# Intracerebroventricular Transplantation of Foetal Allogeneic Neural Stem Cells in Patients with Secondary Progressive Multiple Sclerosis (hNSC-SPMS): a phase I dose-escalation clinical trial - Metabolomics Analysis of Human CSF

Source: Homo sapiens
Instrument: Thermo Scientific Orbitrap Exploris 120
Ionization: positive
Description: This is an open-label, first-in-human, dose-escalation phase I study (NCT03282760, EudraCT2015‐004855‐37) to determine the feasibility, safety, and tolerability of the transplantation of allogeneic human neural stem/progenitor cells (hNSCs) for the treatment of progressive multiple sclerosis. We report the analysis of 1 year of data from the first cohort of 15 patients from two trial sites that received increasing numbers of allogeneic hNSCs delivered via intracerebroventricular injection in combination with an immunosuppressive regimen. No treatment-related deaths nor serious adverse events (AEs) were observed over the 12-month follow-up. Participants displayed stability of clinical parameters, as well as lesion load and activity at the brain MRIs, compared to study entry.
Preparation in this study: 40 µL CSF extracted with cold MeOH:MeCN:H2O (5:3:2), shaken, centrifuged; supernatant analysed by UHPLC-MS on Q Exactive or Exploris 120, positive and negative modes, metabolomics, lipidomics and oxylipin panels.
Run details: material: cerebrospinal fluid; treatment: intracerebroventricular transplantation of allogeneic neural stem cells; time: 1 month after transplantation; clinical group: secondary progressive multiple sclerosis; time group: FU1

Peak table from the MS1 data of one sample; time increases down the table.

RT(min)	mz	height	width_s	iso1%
1.83	805.0596	3.0e5	1	-
1.83	804.9348	2.8e5	2	-
1.83	715.6094	2.8e5	1	-
1.83	267.1955	1.1e5	70	-
1.83	948.3682	4.6e5	2	-
1.83	211.1304	4.3e5	1	-
1.83	805.1852	3.3e5	1	-
1.83	663.7587	3.1e5	1	-
1.83	715.7217	2.6e5	1	-
1.83	459.2566	2.5e5	2	-
1.83	833.3230	1.9e5	2	-
1.83	603.5998	1.8e5	3	-
1.83	882.2460	1.4e5	1	-
1.84	190.9793	4.2e5	57	-
1.84	804.8088	3.3e5	1	-
1.84	192.9762	2.9e5	49	-
1.84	115.9643	2.2e5	9	-
1.84	90.5070	3.8e5	5	-
1.84	171.1380	3.0e5	2	-
1.84	363.2378	3.8e5	2	-
1.84	107.0200	2.7e5	7	-
1.85	213.1418	5.4e5	2	-
1.85	94.0451	2.1e5	11	-
1.85	169.0859	1.3e5	5	-
1.85	99.0125	7.6e5	58	-
1.85	102.0341	3.4e5	10	-
1.85	257.1680	2.1e5	2	-
1.85	769.6449	1.3e5	2	-
1.86	959.3290	7.1e5	2	-
1.86	915.6845	4.5e5	2	-
1.86	966.3871	4.1e5	2	-
1.86	102.5093	3.0e5	6	-
1.86	966.5529	2.9e5	2	-
1.86	209.1285	2.2e5	2	-
1.86	859.4761	2.2e5	2	-
1.86	766.6455	1.7e5	3	158
1.86	968.7762	1.6e5	2	-
1.86	318.8867	1.5e5	5	-
1.86	169.1223	1.2e5	4	-
1.86	104.5072	1.2e5	4	-
1.86	966.4976	6.6e5	2	27
1.86	966.6106	4.7e5	1	-
1.86	959.4400	3.9e5	2	-
1.86	862.6005	2.4e5	5	-
1.86	959.1613	2.2e5	2	-
1.86	966.8327	2.2e5	1	-
1.86	966.7767	1.9e5	2	-
1.86	119.0295	1.7e5	6	-
1.87	966.4447	6.2e5	1	-
1.87	966.6637	4.7e5	2	-
1.87	915.8940	3.4e5	3	-
1.87	959.3828	3.4e5	1	-
1.87	959.2161	2.9e5	2	132
1.87	865.6016	2.7e5	1	-
1.87	862.3502	2.4e5	1	-
1.87	90.0054	2.3e5	8	-
1.87	766.5346	2.3e5	2	-
1.87	862.4751	1.7e5	2	-
1.87	767.4272	1.4e5	1	-
1.87	690.1817	1.2e5	2	-
1.87	767.0916	4.6e5	1	-
1.87	959.2724	4.0e5	3	-
1.87	908.9440	4.0e5	1	-
1.87	99.0108	3.5e5	9	-
1.87	862.7267	2.9e5	3	-
1.87	859.7258	2.9e5	3	-
1.87	763.9788	2.8e5	2	-
1.87	952.3770	2.7e5	1	-
1.87	859.3506	2.2e5	3	-
1.87	915.6308	2.0e5	2	-
1.87	366.0720	1.7e5	2	-
1.87	952.3246	1.7e5	2	-
1.87	124.0394	1.6e5	71	-
1.87	305.8994	1.1e5	4	-
1.87	235.2057	1.0e5	3	-
1.87	199.1805	8.7e4	14	-
1.88	112.5279	6.7e5	64	-
1.88	764.2021	4.1e5	4	-
1.88	859.6007	2.8e5	3	-
1.88	865.3513	2.3e5	2	-
1.88	764.0902	2.2e5	4	79
1.88	156.9906	2.0e5	12	-
1.88	767.2029	1.9e5	3	-
1.88	837.8393	1.8e5	2	-
1.88	909.1017	1.7e5	3	-
1.88	103.5078	1.6e5	6	-
1.88	441.2460	4.6e5	1	-
1.88	287.8889	4.0e5	6	-
1.88	361.2222	3.5e5	84	-
1.88	908.7854	3.4e5	2	-
1.88	197.1284	3.0e5	1	-
1.88	766.8691	2.8e5	4	-
1.88	915.7359	2.6e5	2	-
1.88	764.3127	1.8e5	3	-
1.88	234.1319	1.6e5	6	-
1.89	109.5218	5.3e5	12	-
1.89	152.9949	4.9e5	10	-
1.89	111.9685	4.6e5	9	-
1.89	766.7569	3.6e5	3	-
1.89	966.3316	3.0e5	2	-
1.89	447.1172	1.5e5	5	-
1.89	194.1151	1.4e5	1	-
1.89	272.2301	1.4e5	72	-
1.89	915.8439	1.4e5	2	-
1.89	560.1323	1.1e5	7	-
1.89	167.1066	1.1e5	10	-
1.89	188.0004	1.1e5	5	-
1.89	213.0758	8.4e4	4	-
1.89	281.1725	8.1e4	2	-
1.89	215.1253	4.0e5	1	-
1.89	111.5220	3.0e5	12	-
1.89	763.8669	2.8e5	2	-
1.89	328.9155	2.3e5	6	-
1.89	119.5230	2.1e5	9	-
1.89	865.8509	2.0e5	2	-
1.89	111.0233	1.7e5	1	-
1.89	91.5047	1.4e5	6	-
1.89	132.5313	1.1e5	2	-
1.89	200.9724	1.1e5	3	-
1.89	265.1047	1.1e5	2	-
1.89	153.0911	6.9e4	4	-
1.89	89.0084	3.3e5	11	-
1.89	114.9643	2.1e5	9	-
1.89	172.0055	2.1e5	9	-
1.89	93.5039	2.0e5	8	-
1.89	98.0162	1.4e5	3	-
1.89	742.1929	1.3e5	2	-
1.89	131.0350	1.1e5	11	-
1.89	171.9848	1.1e5	3	-
1.89	362.2255	1.0e5	7	-
1.89	160.9644	9.0e4	1	-
1.89	140.9618	8.2e4	3	-
1.89	187.1263	7.7e4	2	-
1.89	157.0859	7.7e4	9	-
1.89	179.1066	7.4e4	4	-
1.89	197.1172	7.2e4	2	-
1.90	110.5188	6.6e5	11	-
1.90	98.0138	4.7e5	62	-
1.90	273.1673	3.1e5	1	-
1.90	554.1762	3.1e5	16	45
1.90	559.1317	2.8e5	6	-
1.90	108.0151	2.3e5	13	-
1.90	195.9934	1.8e5	14	-
1.90	109.1014	1.6e5	2	-
1.90	115.0157	1.3e5	6	-
1.90	117.5302	1.3e5	5	-
1.90	95.5019	1.2e5	1	-
1.90	117.9597	9.9e4	6	-
1.90	224.0633	9.2e4	9	-
1.90	282.2792	7.3e4	5	-
1.90	251.2005	5.9e4	2	-
1.90	90.5069	3.4e5	3	-
1.90	137.1326	2.1e5	1	-
1.90	153.1274	1.9e5	1	-
1.90	211.1318	1.5e5	2	-
1.90	267.0428	1.4e5	2	-
1.90	167.9985	1.2e5	11	-
1.90	89.0109	9.8e4	4	-
1.90	129.9790	9.0e4	6	-
1.90	113.0599	7.9e4	1	-
1.90	118.0500	7.8e4	1	-
1.90	155.9873	6.8e4	4	-
1.91	445.2773	1.4e5	1	-
1.91	630.1928	1.3e5	9	-
1.91	259.1541	8.7e4	12	-
1.91	165.0910	6.3e4	2	-
1.91	111.5193	4.1e5	12	-
1.91	441.2461	3.5e5	1	-
1.91	256.2635	2.0e5	78	-
1.91	155.9915	1.9e5	14	-
1.91	119.0294	1.4e5	2	-
1.91	137.9875	1.2e5	8	-
1.91	157.9884	1.0e5	4	-
1.91	213.1485	6.7e4	2	-
1.92	68.9935	8.1e5	4	-
1.92	340.2847	1.1e5	6	-
1.92	146.0811	9.7e4	7	-
1.92	369.3516	9.5e4	4	-
1.92	80.0495	9.4e4	2	-
1.92	125.5356	8.1e4	3	-
1.92	538.1451	7.3e4	1	-
1.92	77.9988	7.5e5	5	-
1.92	628.1952	4.3e5	11	-
1.92	90.0071	4.0e5	12	-
1.92	131.5336	2.8e5	11	-
1.92	367.2091	1.8e5	2	-
1.92	94.5024	1.0e5	4	-
1.92	76.0393	9.8e4	4	-
1.92	158.1539	7.6e4	5	-
1.92	131.9618	6.1e4	2	-
1.93	169.5032	7.0e5	1	-
1.93	140.0683	4.2e5	9	-
1.93	153.0547	3.2e5	1	-
1.93	267.1566	1.9e5	2	-
1.93	539.7712	1.9e5	1	-
1.93	593.1580	1.7e5	9	-
1.93	127.1119	1.6e5	3	-
1.93	434.8072	1.2e5	7	-
1.93	126.0551	1.0e5	7	-
1.93	227.1642	1.0e5	5	-
